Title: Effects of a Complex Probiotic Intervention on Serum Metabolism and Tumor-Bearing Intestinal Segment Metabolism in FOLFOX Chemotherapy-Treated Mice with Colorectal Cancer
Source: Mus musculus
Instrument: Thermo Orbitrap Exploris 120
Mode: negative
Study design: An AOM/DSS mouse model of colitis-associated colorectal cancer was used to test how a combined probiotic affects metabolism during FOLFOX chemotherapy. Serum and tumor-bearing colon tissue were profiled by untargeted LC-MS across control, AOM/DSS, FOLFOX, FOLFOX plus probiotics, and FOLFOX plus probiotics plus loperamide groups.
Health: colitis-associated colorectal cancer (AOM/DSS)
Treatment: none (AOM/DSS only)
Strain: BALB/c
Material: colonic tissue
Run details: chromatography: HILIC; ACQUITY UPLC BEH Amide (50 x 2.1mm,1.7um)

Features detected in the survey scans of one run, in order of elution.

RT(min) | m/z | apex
0.72 | 367.098 | 1.9e6
0.72 | 481.315 | 1.5e6
0.72 | 151.061 | 1.2e6
0.72 | 793.533 | 8.8e5
0.72 | 191.001 | 8.7e5
0.72 | 97.004 | 8.7e5
0.72 | 392.118 | 7.9e5
0.72 | 543.242 | 7.6e5
0.72 | 563.284 | 6.6e5
0.72 | 239.016 | 5.4e5
0.72 | 846.575 | 4.5e5
0.72 | 844.563 | 4.2e5
0.72 | 847.578 | 4.2e5
0.72 | 304.103 | 4.0e5
0.72 | 397.258 | 3.7e5
0.72 | 287.221 | 3.7e5
0.72 | 365.069 | 3.7e5
0.72 | 406.145 | 3.3e5
0.72 | 86.024 | 2.7e5
0.72 | 163.112 | 2.6e5
0.72 | 248.071 | 2.5e5
0.73 | 293.050 | 1.0e6
0.73 | 381.124 | 7.5e5
0.73 | 581.290 | 6.3e5
0.73 | 795.544 | 4.5e5
0.73 | 921.582 | 4.2e5
0.73 | 700.331 | 4.1e5
0.73 | 930.576 | 3.9e5
0.73 | 112.003 | 3.7e5
0.73 | 245.092 | 3.6e5
0.73 | 485.255 | 3.3e5
0.73 | 907.569 | 3.2e5
0.73 | 518.275 | 2.2e5
0.73 | 683.302 | 2.0e5
0.73 | 338.054 | 2.0e5
0.73 | 137.024 | 1.9e5
0.74 | 205.028 | 1.3e6
0.74 | 537.287 | 7.4e5
0.74 | 260.040 | 4.7e5
0.74 | 947.597 | 4.2e5
0.74 | 469.224 | 3.5e5
0.74 | 472.290 | 3.4e5
0.74 | 906.534 | 2.8e5
0.74 | 342.075 | 2.2e5
0.74 | 185.118 | 1.8e5
0.75 | 326.087 | 1.9e6
0.75 | 453.095 | 1.3e6
0.75 | 118.014 | 1.3e6
0.75 | 237.007 | 1.2e6
0.75 | 764.545 | 1.1e6
0.75 | 130.014 | 9.1e5
0.75 | 433.217 | 6.6e5
0.75 | 905.552 | 5.3e5
0.75 | 314.017 | 4.8e5
0.75 | 904.556 | 4.4e5
0.75 | 416.154 | 4.3e5
0.75 | 243.123 | 4.0e5
0.75 | 544.245 | 3.4e5
0.75 | 417.138 | 3.1e5
0.75 | 934.562 | 2.8e5
0.75 | 306.082 | 2.3e5
0.75 | 323.097 | 2.2e5
0.75 | 892.605 | 2.1e5
0.75 | 280.066 | 2.1e5
0.75 | 244.082 | 2.0e5
0.75 | 894.622 | 1.9e5
0.75 | 915.541 | 1.9e5
0.75 | 264.087 | 1.9e5
0.76 | 250.056 | 1.2e6
0.76 | 172.024 | 8.8e5
0.76 | 327.071 | 7.9e5
0.76 | 249.062 | 7.7e5
0.76 | 309.060 | 6.7e5
0.76 | 162.040 | 6.1e5
0.76 | 296.991 | 4.7e5
0.76 | 699.296 | 4.6e5
0.76 | 320.097 | 3.7e5
0.76 | 363.066 | 3.7e5
0.76 | 295.030 | 3.1e5
0.76 | 286.022 | 2.2e5
0.76 | 355.248 | 2.1e5
0.76 | 484.217 | 2.0e5
0.76 | 269.248 | 1.9e5
0.76 | 964.569 | 1.7e5
0.77 | 211.133 | 1.8e6
0.77 | 498.288 | 7.4e5
0.77 | 932.591 | 3.7e5
0.77 | 88.040 | 3.3e5
0.77 | 369.066 | 2.8e5
0.77 | 363.049 | 2.4e5
0.77 | 251.040 | 2.3e5
0.77 | 450.205 | 2.0e5
0.77 | 906.570 | 2.0e5
0.77 | 895.564 | 2.0e5
0.78 | 674.314 | 1.1e6
0.78 | 472.109 | 7.8e5
0.78 | 111.947 | 6.7e5
0.78 | 372.059 | 4.4e5
0.78 | 170.996 | 3.9e5
0.78 | 657.286 | 3.7e5
